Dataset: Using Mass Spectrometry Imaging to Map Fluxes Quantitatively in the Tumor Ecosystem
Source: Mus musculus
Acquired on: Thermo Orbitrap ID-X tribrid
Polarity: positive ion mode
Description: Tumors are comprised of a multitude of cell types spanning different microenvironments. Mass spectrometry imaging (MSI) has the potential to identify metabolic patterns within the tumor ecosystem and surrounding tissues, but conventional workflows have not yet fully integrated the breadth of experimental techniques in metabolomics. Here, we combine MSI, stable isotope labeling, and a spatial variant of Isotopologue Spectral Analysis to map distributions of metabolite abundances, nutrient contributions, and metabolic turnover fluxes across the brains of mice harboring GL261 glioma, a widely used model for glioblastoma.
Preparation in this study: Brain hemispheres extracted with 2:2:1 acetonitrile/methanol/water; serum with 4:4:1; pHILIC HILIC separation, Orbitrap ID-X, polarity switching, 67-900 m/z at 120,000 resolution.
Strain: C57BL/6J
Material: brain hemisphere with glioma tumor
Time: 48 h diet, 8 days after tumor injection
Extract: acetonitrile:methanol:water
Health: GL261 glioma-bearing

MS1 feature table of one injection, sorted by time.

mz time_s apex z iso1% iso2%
391.053 263 1.9e4 - - -
289.041 263 1.4e4 - - -
207.098 263 1.3e4 - - -
448.051 263 1.1e4 - - -
295.129 263 9.4e3 - - -
307.096 263 8.8e3 - - -
113.034 263 7.9e3 - - -
183.042 263 7.8e3 - - -
123.080 263 7.5e3 - - -
343.005 263 6.2e3 - - -
786.600 263 5.9e3 - - -
341.008 263 5.7e3 - - -
691.598 263 5.2e3 - - -
290.086 263 4.6e3 - - -
75.010 263 4.5e3 - - -
123.964 263 4.3e3 - - -
78.009 263 4.1e3 - - -
213.073 263 3.9e3 - - -
108.068 263 3.8e3 - - -
105.040 263 2.5e3 - - -
173.092 265 5.9e4 1 7 -
150.056 265 5.2e4 - - -
79.041 265 5.1e4 - - -
388.129 265 2.5e4 1 22 -
282.083 265 1.7e4 - - -
241.151 265 1.1e4 - - -
150.054 265 1.1e4 - - -
100.076 265 6.0e3 - - -
651.567 265 5.8e3 - - -
752.558 265 5.1e3 - - -
146.081 265 3.1e3 - - -
100.050 265 3.1e3 - - -
190.107 267 4.4e4 - - -
211.980 267 1.7e4 - - -
119.016 267 1.7e4 - - -
183.043 267 1.5e4 - - -
147.077 267 8.3e3 - - -
213.978 267 6.9e3 - - -
800.661 267 6.6e3 - - -
144.065 267 6.4e3 - - -
